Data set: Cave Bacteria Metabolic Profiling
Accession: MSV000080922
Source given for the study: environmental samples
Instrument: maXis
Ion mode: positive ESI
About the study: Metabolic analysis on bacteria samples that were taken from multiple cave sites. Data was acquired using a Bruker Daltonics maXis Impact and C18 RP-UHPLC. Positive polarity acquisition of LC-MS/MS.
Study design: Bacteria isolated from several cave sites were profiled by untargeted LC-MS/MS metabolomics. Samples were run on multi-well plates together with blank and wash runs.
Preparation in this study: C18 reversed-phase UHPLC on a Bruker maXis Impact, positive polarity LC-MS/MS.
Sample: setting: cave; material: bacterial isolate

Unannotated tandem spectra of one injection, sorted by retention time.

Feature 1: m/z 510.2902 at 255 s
[110.071,34],[116.071,93]
[120.081,37],[129.101,38]
[136.076,78],[157.098,47]
[167.116,33],[183.149,49]
[211.146,32],[229.155,81]
[245.116,39],[282.145,100]
[283.132,66],[335.148,42]

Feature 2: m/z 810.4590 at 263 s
[183.148,4],[200.139,9]
[211.145,6],[215.138,4]
[228.135,5],[229.154,8]
[244.129,4],[263.138,43]
[264.140,8],[308.197,6]
[360.191,100],[361.195,23]
[638.349,7],[639.334,5]

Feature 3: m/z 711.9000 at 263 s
[197.128,18],[199.107,68]
[215.138,18],[227.102,87]
[229.117,35],[229.154,37]
[298.175,35],[326.206,31]
[342.179,18],[344.181,100]
[345.181,23],[397.243,43]
[496.310,21],[584.303,32]

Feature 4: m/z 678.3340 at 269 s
[116.071,12],[183.149,59]
[184.151,7],[211.144,50]
[212.147,9],[229.154,14]
[258.062,18],[325.140,100]
[326.143,20],[326.206,24]
[353.135,55],[354.138,10]
[450.188,10],[563.270,8]

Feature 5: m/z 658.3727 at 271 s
[120.081,28],[183.148,18]
[197.130,15],[211.143,18]
[217.132,22],[229.155,19]
[245.113,100],[246.117,13]
[308.196,17],[342.179,27]
[358.209,17],[455.260,34]
[583.321,21],[584.314,19]

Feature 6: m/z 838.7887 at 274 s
[226.118,11],[245.113,100]
[246.116,9],[340.161,11]
[342.179,10],[453.244,13]
[455.264,12],[583.320,7]
[584.307,28],[585.308,11]
[653.357,9],[821.418,18]
[822.418,7],[828.410,9]

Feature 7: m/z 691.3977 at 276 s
[120.079,30],[169.133,21]
[183.148,47],[199.107,50]
[211.143,57],[217.132,28]
[227.102,58],[229.154,33]
[245.128,26],[342.178,64]
[344.180,100],[455.263,45]
[583.318,66],[584.322,30]

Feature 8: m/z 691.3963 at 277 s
[120.081,39],[126.055,39]
[183.149,59],[199.108,47]
[211.143,100],[227.103,61]
[245.127,68],[250.118,54]
[342.180,70],[344.179,76]
[409.245,36],[455.265,39]
[583.321,78],[689.345,37]

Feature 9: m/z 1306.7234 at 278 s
[227.102,18],[340.160,11]
[344.181,100],[345.183,21]
[453.244,13],[455.260,12]
[472.236,11],[583.323,21]
[584.314,17],[653.359,31]
[654.360,17],[926.496,47]
[927.488,49],[928.486,27]

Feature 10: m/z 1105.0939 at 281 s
[200.138,26],[227.104,25]
[229.155,20],[308.191,28]
[337.223,24],[344.181,100]
[584.317,27],[595.328,27]
[926.497,25],[928.487,24]
[991.034,28],[991.529,54]
[992.034,46],[992.530,20]

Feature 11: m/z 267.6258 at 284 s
[103.053,5],[110.071,53]
[121.065,7],[131.051,6]
[140.049,27],[167.060,100]
[168.063,19],[178.134,6]
[185.071,62],[186.074,11]
[209.101,7],[212.080,7]
[213.065,12],[262.133,7]

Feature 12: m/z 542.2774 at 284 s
[116.069,50],[120.081,58]
[136.076,57],[155.082,100]
[183.146,56],[187.108,42]
[213.086,45],[217.131,50]
[229.156,66],[245.128,33]
[252.132,33],[266.127,53]
[284.160,37],[337.225,42]

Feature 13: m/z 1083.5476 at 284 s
[211.143,13],[227.104,11]
[245.114,23],[337.224,14]
[344.181,20],[345.185,13]
[365.211,10],[473.273,18]
[583.323,14],[719.337,14]
[761.395,11],[1055.561,11]
[1056.558,11],[1083.546,100]

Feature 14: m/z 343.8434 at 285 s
[84.082,26],[110.072,100]
[120.080,48],[129.102,18]
[130.084,20],[151.087,12]
[155.093,15],[161.112,11]
[184.144,13],[217.133,18]
[240.132,11],[244.164,14]
[248.153,12],[341.181,11]

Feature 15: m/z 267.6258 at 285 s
[83.062,8],[110.071,47]
[120.080,12],[129.102,6]
[136.086,5],[140.050,22]
[167.060,100],[168.064,19]
[178.131,8],[185.071,42]
[186.077,12],[194.073,8]
[212.081,15],[213.067,9]

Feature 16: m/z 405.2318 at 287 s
[130.065,11],[158.059,8]
[195.147,7],[211.180,12]
[214.120,100],[215.123,13]
[223.144,23],[227.103,6]
[229.132,12],[243.148,9]
[244.129,8],[324.207,14]
[342.217,9],[391.267,7]

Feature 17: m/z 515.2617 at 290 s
[110.071,61],[120.081,47]
[211.123,100],[217.133,33]
[229.155,78],[252.075,43]
[254.089,76],[264.077,56]
[275.115,42],[282.090,37]
[296.109,37],[315.135,36]
[374.185,68],[402.178,63]

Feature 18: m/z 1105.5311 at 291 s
[183.111,5],[197.124,7]
[211.141,6],[227.103,8]
[229.153,5],[245.114,11]
[308.197,5],[344.181,17]
[585.316,5],[927.476,5]
[1084.549,6],[1085.538,5]
[1086.537,5],[1105.530,100]

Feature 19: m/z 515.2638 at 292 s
[110.070,100],[120.082,41]
[124.077,35],[129.104,33]
[211.123,49],[215.139,40]
[226.152,34],[229.153,81]
[238.099,58],[244.162,34]
[252.080,48],[266.127,64]
[268.069,39],[307.093,34]

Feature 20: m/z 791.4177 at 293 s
[120.080,9],[183.148,22]
[184.150,11],[211.145,19]
[229.155,100],[230.158,20]
[244.129,12],[325.140,56]
[326.141,17],[353.134,56]
[354.140,23],[439.287,12]
[450.186,11],[563.270,14]

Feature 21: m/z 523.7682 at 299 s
[129.103,38],[136.074,43]
[213.060,34],[217.132,79]
[229.154,87],[230.159,45]
[245.126,41],[261.158,44]
[266.129,100],[273.124,37]
[289.151,36],[374.186,32]
[392.197,35],[399.199,46]

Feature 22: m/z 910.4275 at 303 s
[181.101,12],[185.161,12]
[217.131,15],[229.155,12]
[230.117,14],[230.153,15]
[244.130,18],[326.206,16]
[343.192,12],[344.176,16]
[384.233,16],[583.335,13]
[797.338,16],[910.426,100]

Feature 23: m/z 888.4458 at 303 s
[116.069,21],[155.082,31]
[183.151,13],[199.152,13]
[229.154,53],[268.185,12]
[286.174,21],[326.209,19]
[344.179,16],[345.181,15]
[359.160,30],[383.228,100]
[384.228,18],[506.225,11]

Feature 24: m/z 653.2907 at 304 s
[110.067,6],[183.150,8]
[199.107,13],[213.062,7]
[217.119,54],[218.119,8]
[229.158,11],[280.143,7]
[296.103,66],[297.109,10]
[298.155,10],[324.097,100]
[325.099,29],[326.107,8]

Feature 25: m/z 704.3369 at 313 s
[116.070,24],[183.148,100]
[183.176,18],[211.144,85]
[229.156,31],[245.111,18]
[284.066,24],[326.207,38]
[351.145,75],[352.149,19]
[379.137,70],[380.141,22]
[476.186,32],[563.504,22]

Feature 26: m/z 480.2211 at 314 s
[86.098,6],[185.070,12]
[186.073,4],[187.108,7]
[195.056,8],[213.066,10]
[238.098,6],[248.120,12]
[266.092,5],[266.129,100]
[267.132,26],[268.131,4]
[280.143,4],[294.122,10]

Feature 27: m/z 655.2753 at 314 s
[129.103,3],[155.087,3]
[183.150,3],[215.142,3]
[223.146,3],[229.153,7]
[229.184,4],[233.125,3]
[294.123,3],[308.199,3]
[393.192,4],[596.258,4]
[622.033,5],[655.272,100]

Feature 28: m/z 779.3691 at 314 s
[115.085,3],[198.126,3]
[226.119,18],[244.126,3]
[280.144,55],[281.148,11]
[308.138,100],[309.142,17]
[355.160,5],[357.176,2]
[454.231,3],[472.238,16]
[473.242,7],[779.380,5]

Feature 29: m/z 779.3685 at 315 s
[115.090,2],[198.123,3]
[226.118,11],[227.118,3]
[280.144,59],[281.147,17]
[282.150,3],[308.138,100]
[309.141,25],[310.145,2]
[355.158,7],[455.215,3]
[472.237,13],[473.240,4]

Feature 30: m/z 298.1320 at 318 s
[81.070,7],[93.080,6]
[151.017,6],[159.114,6]
[167.059,7],[212.086,8]
[242.089,7],[250.039,8]
[256.051,6],[266.244,9]
[280.136,6],[282.049,16]
[284.125,7],[298.132,100]

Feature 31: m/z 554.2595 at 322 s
[136.076,8],[212.081,9]
[213.066,17],[226.153,8]
[229.154,7],[280.143,16]
[281.142,8],[296.102,100]
[297.104,11],[298.167,10]
[324.097,83],[325.098,24]
[326.200,9],[338.229,8]

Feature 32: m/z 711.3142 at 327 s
[129.105,12],[156.085,8]
[187.104,9],[229.154,84]
[277.127,8],[280.149,8]
[308.103,100],[309.107,27]
[336.097,53],[337.094,15]
[405.220,8],[483.166,9]
[513.228,10],[534.262,10]

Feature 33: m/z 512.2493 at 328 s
[110.071,4],[167.060,4]
[185.072,4],[195.056,4]
[212.082,15],[213.064,6]
[224.124,3],[262.133,5]
[263.133,5],[266.127,4]
[280.143,100],[281.148,14]
[308.138,20],[309.140,5]

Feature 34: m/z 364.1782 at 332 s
[116.069,59],[120.076,32]
[164.047,32],[187.065,53]
[257.101,63],[261.080,100]
[275.113,53],[279.088,44]
[287.147,30],[289.070,76]
[290.175,31],[306.100,43]
[307.079,65],[317.114,44]

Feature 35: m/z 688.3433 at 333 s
[116.071,15],[183.149,73]
[211.143,72],[212.145,13]
[229.154,10],[250.060,9]
[268.070,25],[326.206,25]
[335.149,100],[336.152,23]
[363.144,77],[364.150,16]
[460.195,17],[461.198,7]

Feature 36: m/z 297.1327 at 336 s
[79.060,7],[98.973,9]
[103.054,10],[105.070,38]
[106.945,7],[111.073,7]
[133.066,100],[134.069,8]
[141.052,5],[145.099,10]
[155.087,5],[211.109,5]
[250.119,7],[281.151,6]

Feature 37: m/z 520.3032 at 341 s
[130.050,12],[131.045,20]
[174.021,12],[177.032,100]
[235.206,29],[237.219,13]
[239.181,18],[282.227,19]
[310.219,40],[324.251,24]
[385.250,23],[413.246,26]
[414.250,11],[502.295,20]

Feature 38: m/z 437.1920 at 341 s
[120.076,10],[127.084,11]
[129.102,13],[130.066,16]
[176.005,11],[181.100,11]
[183.148,13],[210.168,11]
[213.153,11],[219.185,11]
[220.144,12],[235.120,13]
[345.656,12],[437.191,100]

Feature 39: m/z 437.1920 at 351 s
[110.071,2],[132.108,3]
[133.106,2],[147.074,2]
[155.087,3],[177.085,3]
[233.076,2],[235.111,3]
[276.181,2],[297.242,2]
[303.119,11],[326.202,3]
[372.258,2],[437.192,100]

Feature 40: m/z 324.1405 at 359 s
[84.050,14],[95.088,16]
[101.023,12],[140.050,24]
[167.060,100],[168.063,13]
[185.070,84],[186.071,15]
[195.059,22],[213.065,25]
[262.133,12],[280.143,72]
[281.146,13],[285.276,12]

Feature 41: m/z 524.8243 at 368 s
[120.080,17],[129.103,21]
[130.103,17],[136.075,100]
[174.056,15],[239.153,17]
[244.128,30],[245.131,21]
[249.120,14],[257.156,15]
[266.128,41],[294.128,17]
[302.144,14],[404.228,24]

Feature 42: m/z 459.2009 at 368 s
[84.044,8],[99.051,9]
[102.056,9],[130.087,8]
[156.076,8],[162.070,9]
[213.062,11],[214.068,11]
[258.238,8],[266.128,100]
[267.133,31],[336.114,10]
[337.122,8],[391.138,9]

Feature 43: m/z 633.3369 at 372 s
[93.076,6],[183.150,8]
[185.072,8],[211.146,8]
[229.153,17],[280.143,94]
[281.145,17],[308.137,100]
[309.143,14],[310.162,6]
[326.205,15],[327.206,8]
[339.281,7],[405.189,7]

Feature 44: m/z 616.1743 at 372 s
[102.054,16],[230.082,15]
[243.043,15],[259.200,16]
[287.112,15],[313.294,15]
[483.733,15],[540.005,15]
[556.782,17],[557.160,51]
[558.039,15],[558.163,18]
[614.170,32],[616.175,100]

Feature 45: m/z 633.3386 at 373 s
[116.071,5],[183.147,14]
[195.055,5],[211.143,22]
[212.149,5],[213.064,6]
[229.155,7],[280.144,100]
[281.146,26],[308.138,84]
[309.141,12],[326.208,15]
[405.189,4],[437.191,5]

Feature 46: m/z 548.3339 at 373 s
[105.072,27],[130.050,39]
[131.046,29],[162.015,28]
[174.021,31],[177.034,100]
[352.276,81],[353.289,28]
[410.270,25],[441.276,76]
[530.318,70],[545.361,56]
[546.367,67],[548.328,38]

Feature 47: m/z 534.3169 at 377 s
[131.047,30],[159.092,23]
[177.031,33],[212.084,21]
[256.244,19],[262.132,22]
[267.216,24],[280.143,100]
[281.150,27],[310.260,32]
[323.162,22],[338.262,24]
[413.279,31],[414.287,25]

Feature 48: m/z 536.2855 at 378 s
[116.018,5],[167.059,5]
[177.030,8],[185.071,7]
[195.056,6],[212.082,13]
[229.155,5],[262.128,7]
[269.216,5],[280.144,100]
[281.147,26],[308.137,21]
[309.142,5],[359.250,5]

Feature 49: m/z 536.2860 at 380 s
[90.058,4],[156.083,4]
[186.080,6],[195.054,10]
[212.082,18],[213.063,12]
[245.094,4],[262.136,8]
[280.144,100],[281.146,26]
[282.143,8],[308.139,28]
[309.147,5],[333.195,5]

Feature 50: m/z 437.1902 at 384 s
[92.055,12],[95.089,17]
[99.082,16],[101.069,15]
[125.071,12],[135.080,15]
[138.061,12],[147.117,14]
[152.092,13],[192.136,13]
[280.147,15],[282.122,12]
[303.120,24],[437.190,100]

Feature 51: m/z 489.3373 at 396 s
[105.070,12],[125.098,12]
[133.058,12],[160.118,13]
[188.036,11],[227.067,11]
[235.123,13],[237.056,12]
[281.165,12],[282.239,12]
[325.143,12],[353.169,14]
[363.167,11],[489.336,100]

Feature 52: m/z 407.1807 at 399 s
[84.958,11],[120.043,12]
[129.102,11],[130.107,11]
[156.079,13],[169.060,11]
[176.982,11],[185.061,11]
[201.158,21],[206.042,13]
[223.146,11],[317.222,11]
[320.182,12],[407.181,100]

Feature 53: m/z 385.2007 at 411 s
[113.076,11],[131.959,9]
[143.985,10],[144.993,23]
[229.922,9],[253.219,14]
[263.199,10],[277.117,10]
[281.198,10],[313.179,100]
[314.183,35],[315.176,21]
[325.200,14],[385.198,14]

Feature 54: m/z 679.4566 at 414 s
[126.100,3],[148.059,2]
[206.059,2],[243.102,2]
[244.128,2],[284.978,2]
[361.276,2],[365.133,5]
[366.135,3],[385.197,3]
[393.465,3],[409.208,4]
[520.377,3],[679.460,100]

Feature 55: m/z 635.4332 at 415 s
[95.081,2],[100.074,2]
[273.121,2],[286.873,2]
[293.210,3],[323.196,2]
[328.152,2],[350.287,2]
[365.132,8],[366.136,2]
[457.003,2],[458.165,2]
[575.602,2],[635.433,100]

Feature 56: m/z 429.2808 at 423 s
[91.055,2],[95.089,2]
[130.060,2],[153.044,2]
[178.070,2],[190.039,2]
[201.175,2],[296.110,2]
[324.320,2],[326.318,2]
[371.272,13],[372.272,2]
[415.077,2],[429.281,100]

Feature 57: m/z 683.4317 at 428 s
[89.060,3],[171.082,4]
[177.117,5],[201.123,3]
[240.136,3],[244.131,3]
[266.168,4],[301.139,4]
[356.298,3],[386.177,5]
[405.167,6],[407.286,6]
[527.767,3],[683.432,100]

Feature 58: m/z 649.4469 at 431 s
[90.067,4],[98.050,4]
[125.096,10],[126.100,4]
[171.100,6],[189.111,5]
[224.162,7],[227.127,4]
[301.143,5],[327.232,5]
[509.382,20],[510.381,6]
[511.386,4],[649.449,100]

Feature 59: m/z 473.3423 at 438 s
[109.104,4],[125.060,5]
[167.117,5],[168.085,5]
[173.136,5],[282.162,5]
[345.235,5],[352.247,5]
[357.238,8],[393.103,7]
[394.325,5],[407.149,5]
[457.160,4],[473.345,100]

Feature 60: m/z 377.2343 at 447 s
[77.006,13],[83.973,9]
[86.990,9],[87.047,9]
[105.000,77],[106.006,10]
[119.017,100],[138.105,9]
[177.027,9],[185.120,11]
[191.040,9],[227.150,9]
[313.206,10],[343.214,10]
